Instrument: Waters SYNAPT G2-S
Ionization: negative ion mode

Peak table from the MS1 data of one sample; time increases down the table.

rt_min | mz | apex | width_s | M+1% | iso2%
10.37 | 622.334 | 1.7e3 | 9 | - | -
10.37 | 283.110 | 1.6e3 | 18 | - | -
10.37 | 433.331 | 1.3e3 | 7 | - | -
10.37 | 723.370 | 1.2e3 | 27 | 67 | -
10.37 | 467.307 | 1.2e3 | 8 | - | -
10.37 | 459.292 | 1.2e3 | 5 | - | -
10.37 | 593.302 | 1.1e3 | 13 | - | -
10.37 | 653.298 | 1.1e3 | 15 | 45 | -
10.37 | 598.397 | 1.0e3 | 15 | - | -
10.37 | 403.203 | 9.0e2 | 24 | - | -
10.37 | 321.241 | 6.3e2 | 8 | - | -
10.37 | 601.363 | 5.6e2 | 5 | - | -
10.37 | 610.338 | 5.3e2 | 8 | - | -
10.37 | 474.248 | 5.3e2 | 6 | - | -
10.37 | 600.439 | 5.3e2 | 4 | - | -
10.37 | 749.384 | 4.8e2 | 16 | - | -
10.37 | 276.171 | 4.3e2 | 31 | - | -
10.37 | 794.410 | 4.1e2 | 4 | - | -
10.37 | 858.553 | 4.1e2 | 16 | - | -
10.37 | 670.326 | 4.1e2 | 7 | - | -
10.38 | 504.308 | 2.4e3 | 4 | - | -
10.38 | 505.269 | 9.7e2 | 5 | - | -
10.38 | 610.370 | 8.5e2 | 4 | - | -
10.38 | 311.295 | 5.9e2 | 16 | - | -
10.38 | 904.595 | 5.3e2 | 13 | - | -
10.38 | 224.067 | 4.0e2 | 5 | - | -
10.40 | 1087.690 | 4.1e3 | 4 | - | -
10.40 | 994.627 | 3.5e3 | 7 | 57 | -
10.40 | 438.296 | 3.5e3 | 4 | - | -
10.40 | 634.332 | 3.4e3 | 6 | 39 | -
10.40 | 556.315 | 3.2e3 | 5 | 33 | 36
10.40 | 860.545 | 3.0e3 | 5 | 43 | -
10.40 | 523.251 | 3.0e3 | 6 | 28 | -
10.40 | 1120.662 | 2.6e3 | 6 | 55 | -
10.40 | 507.272 | 1.7e3 | 7 | - | -
10.40 | 636.279 | 1.3e3 | 4 | - | -
10.40 | 824.544 | 1.1e3 | 7 | - | -
10.40 | 706.263 | 1.0e3 | 6 | - | -
10.40 | 583.335 | 9.3e2 | 4 | - | -
10.40 | 737.385 | 9.1e2 | 25 | - | -
